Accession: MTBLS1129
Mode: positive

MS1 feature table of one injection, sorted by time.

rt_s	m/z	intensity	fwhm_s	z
5	220.169	3.7e3	4	-
5	232.930	6.9e3	3	-
5	259.974	2.4e3	2	-
6	218.977	2.8e3	6	-
7	247.955	2.2e3	6	-
8	279.096	7.3e3	10	-
9	282.907	3.4e3	7	-
9	231.907	4.6e3	10	-
9	307.935	2.3e3	2	-
11	199.190	2.8e3	11	-
12	259.974	2.4e3	4	-
12	173.929	2.3e3	15	-
12	220.169	3.5e3	5	-
12	278.939	2.8e3	5	-
12	218.974	2.7e3	5	-
13	263.928	3.1e3	9	-
14	231.910	4.6e3	3	-
14	282.907	3.0e3	5	-
14	220.166	3.4e3	4	-
14	218.977	2.6e3	4	-
16	98.961	1.1e4	2	-
16	156.990	7.7e3	1	-
16	230.889	4.3e3	8	-
16	100.956	4.2e3	2	-
16	115.964	3.5e3	2	-
16	293.922	2.2e3	2	-
16	322.139	8.1e3	2	-
16	301.115	7.5e3	2	-
16	299.116	5.3e3	2	-
17	324.134	2.3e3	2	-
17	309.116	2.9e3	2	-
17	146.165	9.7e3	3	1
17	275.131	3.3e3	2	-
18	277.144	7.0e3	2	-
18	204.046	1.1e4	2	1
18	274.968	9.1e3	8	-
18	313.115	6.4e3	1	-
18	186.036	4.5e3	2	-
18	125.037	4.0e3	2	-
18	168.566	2.5e3	2	-
18	262.959	2.5e3	2	-
18	151.036	1.3e4	2	-
18	239.966	1.3e4	2	1
18	223.990	1.2e4	1	-
18	124.086	1.2e4	2	-
18	146.030	1.1e4	2	-
18	243.999	1.1e4	2	-
18	198.940	9.6e3	3	-
18	82.014	9.1e3	2	-
18	100.548	6.2e3	2	-
18	302.039	6.1e3	2	-
18	262.010	5.5e3	1	-
18	341.103	4.5e3	2	-
18	216.953	3.9e3	2	-
18	323.092	3.2e3	2	-
18	177.571	2.9e3	2	2
18	127.123	2.9e3	3	-
18	164.067	2.4e3	2	-
19	149.954	5.6e3	2	-
19	147.113	8.6e3	1	-
19	325.162	5.5e3	1	-
19	350.892	4.4e3	1	-
19	84.080	4.4e3	1	-
19	424.899	1.3e4	2	-
19	218.151	1.1e4	3	-
19	492.885	6.8e3	1	-
19	327.054	6.4e3	1	-
19	560.874	5.7e3	1	-
19	356.908	5.7e3	2	-
19	628.861	5.5e3	1	-
19	236.907	5.5e3	1	-
19	306.894	4.9e3	1	-
20	456.845	1.4e4	2	-
20	336.845	1.4e4	2	-
20	207.050	1.3e4	1	-
20	343.026	1.1e4	1	-
20	508.860	1.0e4	1	-
20	524.834	1.0e4	2	-
20	644.836	9.8e3	1	-
20	660.807	9.5e3	2	-
20	592.823	9.0e3	2	-
20	576.847	8.9e3	1	-
20	566.892	8.7e3	1	-
20	728.799	8.1e3	1	-
20	359.000	7.9e3	1	-
20	712.824	7.3e3	1	-
20	634.881	6.5e3	1	-
20	676.782	6.2e3	1	-
20	796.784	5.8e3	1	-
20	372.884	5.6e3	1	-
20	744.774	5.5e3	1	-
20	472.817	5.4e3	2	-
20	90.976	4.9e3	2	-
20	780.809	4.7e3	1	-
20	322.869	4.6e3	2	-
20	388.859	4.3e3	2	-
20	812.760	4.2e3	2	-
20	948.733	3.6e3	1	-
20	724.782	2.2e3	1	-
20	786.829	1.5e4	1	-
20	124.922	1.5e4	1	-
20	548.826	1.4e4	2	-
20	938.779	1.2e4	1	-
20	310.915	1.2e4	1	-
20	632.784	1.1e4	1	-
20	700.773	9.7e3	1	-
20	208.884	9.4e3	1	-
20	854.821	9.4e3	1	-
20	498.904	9.4e3	1	-
20	192.911	9.1e3	1	-
20	600.839	8.9e3	1	-
20	904.739	8.1e3	1	-
20	988.702	5.6e3	1	-
20	876.732	5.6e3	1	-
20	972.726	4.9e3	1	-
20	344.862	4.8e3	1	-
20	683.811	4.6e3	1	-
20	860.761	4.6e3	1	-
20	792.770	4.1e3	1	-
20	328.886	4.1e3	1	-
20	808.744	3.5e3	1	-
20	872.793	3.0e3	1	-
20	828.739	2.3e3	1	-
20	692.757	2.3e3	1	-
20	624.769	2.1e3	1	-
20	358.836	8.0e3	1	-
20	428.822	7.0e3	1	-
20	371.032	2.4e3	1	-
21	164.929	1.1e4	2	-
21	228.038	4.6e3	1	-
21	229.982	4.2e3	2	-
21	203.932	4.1e3	1	-
21	245.955	3.3e3	2	-
21	276.001	2.5e3	1	-
21	185.959	1.3e4	2	-
21	169.058	1.2e4	1	-
21	200.044	1.0e4	2	-
21	344.034	9.8e3	1	-
21	445.087	6.0e3	2	-
21	137.071	5.6e3	1	-
21	156.077	5.1e3	2	-
21	353.053	5.0e3	1	-
21	304.162	4.4e3	1	-
21	349.938	3.8e3	1	-
21	130.526	3.8e3	2	-
21	139.531	3.8e3	1	-
21	110.071	3.1e3	1	-
21	433.219	2.8e3	1	-
21	333.967	2.5e3	1	-
21	162.954	2.2e3	1	-
22	316.995	1.4e4	7	-
22	84.044	1.1e4	2	-
22	235.021	1.1e4	2	-
22	147.076	8.7e3	1	-
22	192.024	8.3e3	2	-
22	152.031	8.3e3	1	-
22	346.039	6.3e3	2	-
22	320.975	6.0e3	2	-
22	366.074	5.7e3	2	-
22	305.002	5.1e3	2	-
22	497.060	4.5e3	2	-
22	244.981	3.9e3	2	-
22	441.851	3.8e3	1	-
22	290.965	3.8e3	2	-
22	326.014	3.7e3	1	-
22	301.016	3.4e3	6	-
22	260.955	3.3e3	3	-
22	362.013	3.3e3	3	-
22	142.949	3.1e3	2	-
22	272.977	3.0e3	2	-
22	458.010	2.6e3	2	-
22	341.989	2.5e3	2	-
22	335.007	2.5e3	5	-
22	336.944	2.3e3	1	-
22	384.002	2.2e3	2	-
22	381.081	1.5e4	2	-
22	126.022	1.3e4	1	-
22	222.999	1.3e4	2	-
22	220.050	1.0e4	2	-
22	279.048	8.5e3	1	-
22	195.003	6.9e3	2	-
22	489.115	6.8e3	2	1
22	324.057	5.6e3	3	-
22	298.994	5.3e3	2	-
22	414.975	4.5e3	4	-
22	415.078	4.4e3	3	-
22	360.992	4.0e3	2	-
22	102.055	3.9e3	2	-
22	511.101	3.9e3	2	-
22	382.071	3.8e3	2	1
22	181.069	3.4e3	2	-
22	398.843	3.0e3	2	-
22	268.982	2.8e3	2	-
22	513.055	2.5e3	2	-
22	97.028	2.4e3	1	-
22	400.053	2.2e3	2	-
22	323.219	2.2e3	1	-
22	414.813	2.1e3	3	-
22	332.989	7.5e3	4	-
22	430.968	4.1e3	3	-
22	436.953	3.9e3	4	-
22	283.985	2.9e3	5	-
22	80.974	2.7e3	2	-
22	474.935	2.3e3	3	-
22	370.945	2.3e3	3	-
22	490.906	2.2e3	3	-
22	431.071	2.2e3	2	-
22	543.135	1.2e4	2	1
22	212.043	7.5e3	3	1
22	305.963	3.1e3	3	-
22	112.999	2.7e3	2	-
22	138.055	2.7e3	2	-
22	486.042	2.4e3	2	-
23	170.033	1.5e4	2	-
23	154.058	8.5e3	2	-
23	449.079	8.4e3	2	-
23	249.989	6.2e3	2	-
23	132.905	5.2e3	1	-
23	332.095	4.4e3	2	-
23	115.050	3.8e3	2	-
23	405.088	3.2e3	2	-
23	152.024	2.8e3	1	-
23	409.946	2.5e3	2	-
23	421.059	2.3e3	1	-
23	641.105	2.3e3	2	-
23	647.117	2.2e3	2	-
23	116.071	1.1e4	2	-
23	228.978	5.3e3	2	-
23	465.050	4.8e3	2	-
23	198.019	3.9e3	2	-
23	369.250	3.7e3	1	-
23	354.975	3.1e3	2	-
23	268.003	3.0e3	3	-
23	141.139	2.5e3	2	-
23	298.053	2.4e3	2	-
23	487.035	2.1e3	1	-
23	705.188	5.6e3	2	1
23	314.083	5.2e3	3	1
23	560.083	4.1e3	2	-
23	177.006	2.5e3	5	-
23	234.109	2.3e3	3	-
23	308.093	2.2e3	3	-
23	851.263	2.1e3	2	-
24	188.128	1.5e4	1	-
24	348.071	1.1e4	2	-
24	484.120	6.7e3	2	-
24	112.050	6.6e3	2	-
24	274.093	5.8e3	3	-
24	273.004	5.4e3	2	-
24	396.186	4.9e3	2	1
24	127.087	4.1e3	1	-
24	263.088	3.8e3	1	-
24	461.273	3.4e3	1	-
24	412.161	3.4e3	2	-
24	213.031	3.1e3	2	-
24	100.112	3.1e3	2	-
24	451.163	2.8e3	1	-
24	330.061	2.5e3	2	-
24	187.109	2.3e3	2	-
24	353.093	2.2e3	5	2
24	506.098	2.0e3	2	-
24	191.049	1.2e4	2	-
24	174.148	8.1e3	2	-
24	275.936	6.0e3	3	-
24	223.965	5.1e3	6	-
24	172.133	5.0e3	2	-
24	186.111	4.0e3	3	-
24	293.945	3.3e3	2	-
24	277.103	2.7e3	3	-
24	207.986	3.7e3	6	-
24	256.889	2.8e3	4	-
25	145.049	1.3e4	2	-
25	144.101	5.0e3	3	-
25	179.991	4.0e3	9	-
25	234.908	3.4e3	2	-
25	193.931	7.4e3	7	-
25	172.957	4.9e3	6	-
25	131.930	3.5e3	6	-
25	161.979	6.1e3	6	-
25	204.997	4.0e3	7	-
25	115.958	2.4e3	3	-
25	159.011	2.2e3	3	-
25	281.017	2.0e3	3	-
26	200.046	2.3e3	4	2
26	139.531	7.0e3	8	-
26	130.526	6.5e3	6	-
26	249.046	4.7e3	11	-
26	261.911	3.3e3	2	-
26	156.041	3.7e3	65	-
26	233.915	3.5e3	8	-
27	203.224	3.1e3	4	-
27	282.016	2.4e3	7	-
28	223.005	2.3e3	10	-
28	236.995	4.3e3	6	-
28	560.082	3.6e3	6	1
28	261.908	3.5e3	6	-
28	266.892	3.4e3	3	-
28	229.152	2.2e3	4	-
29	307.914	2.8e3	8	-
29	213.979	2.6e3	9	-
29	171.994	2.1e3	3	-
29	255.006	4.9e3	3	-
29	169.045	4.3e3	5	-
29	263.928	2.8e3	5	-
30	165.046	2.4e3	9	-
30	216.086	2.3e3	5	-
30	255.945	5.1e3	7	-
30	325.924	3.5e3	6	-
30	266.888	3.2e3	8	-
30	123.040	6.6e3	7	1
30	112.006	2.4e3	7	-
31	160.986	7.0e3	5	-
31	257.979	5.5e3	4	-
31	255.003	5.1e3	12	-
31	162.007	3.7e3	3	-
31	290.946	3.6e3	4	-
31	172.094	3.1e3	4	-
31	77.039	1.4e4	1	-
31	88.023	8.1e3	2	-
31	231.910	6.9e3	2	-
31	151.036	5.7e3	8	-
31	199.190	4.2e3	10	-
31	291.965	2.6e3	3	-
31	468.921	2.2e3	2	-
32	324.062	3.6e3	6	-
32	145.000	3.6e3	5	-
32	173.000	3.2e3	2	-
32	182.985	3.0e3	7	-
32	289.928	2.7e3	4	-
32	216.089	2.6e3	3	-
32	111.009	2.5e3	8	-
32	146.029	2.3e3	6	-
32	277.103	2.2e3	3	-
32	136.060	8.7e3	2	-
32	258.130	4.2e3	4	-
32	327.053	2.9e3	2	-
32	280.092	2.4e3	4	-
33	348.069	1.4e4	2	-
33	186.112	1.0e4	1	-
33	112.050	7.4e3	2	-
33	484.116	6.1e3	2	1
33	199.119	5.4e3	1	-
33	380.122	2.5e3	2	-
33	234.028	1.3e4	3	-
33	174.148	6.1e3	2	-
33	229.049	4.4e3	2	-
33	459.004	4.3e3	3	-
33	346.033	3.1e3	2	-
33	364.062	2.2e3	3	-
33	226.961	1.5e4	3	-
33	201.007	1.4e4	2	-
33	247.060	1.3e4	3	-
33	309.049	1.1e4	2	1
33	167.509	8.9e3	3	-
33	154.035	4.9e3	2	-
33	183.007	3.7e3	2	-
33	230.001	3.5e3	3	-
33	262.077	3.4e3	2	-
33	174.003	3.2e3	2	-
33	267.979	3.1e3	4	-
33	395.034	3.0e3	2	-
33	211.037	2.8e3	3	-
33	300.035	2.8e3	2	-
33	248.939	2.7e3	3	-
33	332.995	2.7e3	3	-
33	244.971	2.6e3	3	-
33	413.972	2.5e3	3	-
33	180.542	2.5e3	3	-
33	293.071	2.5e3	2	-
33	505.007	2.2e3	3	-
34	152.002	1.5e4	3	1
34	278.054	1.3e4	2	-
34	110.975	1.1e4	3	-
34	393.002	8.9e3	3	1
34	136.023	8.8e3	2	-
34	154.990	8.6e3	187	-
34	297.014	6.4e3	2	-
34	252.988	5.6e3	2	-
34	377.023	5.3e3	3	1
34	119.018	5.0e3	2	-
34	231.082	4.8e3	3	1
34	365.005	4.5e3	2	-
34	353.011	4.4e3	3	-
34	260.040	3.9e3	2	-
34	267.511	3.7e3	3	-
34	414.982	3.6e3	3	-
34	408.973	3.6e3	2	-
34	173.010	3.5e3	1	-
34	466.940	3.4e3	2	1
34	482.917	3.1e3	3	-
34	146.081	3.0e3	1	-
34	203.520	2.6e3	3	-
34	146.996	2.4e3	2	-
34	343.018	2.2e3	2	-
34	565.006	2.1e3	2	-
34	158.504	9.3e3	3	-
34	237.992	7.9e3	2	-
34	320.980	4.6e3	3	-
34	424.993	4.4e3	3	-
34	339.006	3.4e3	2	2
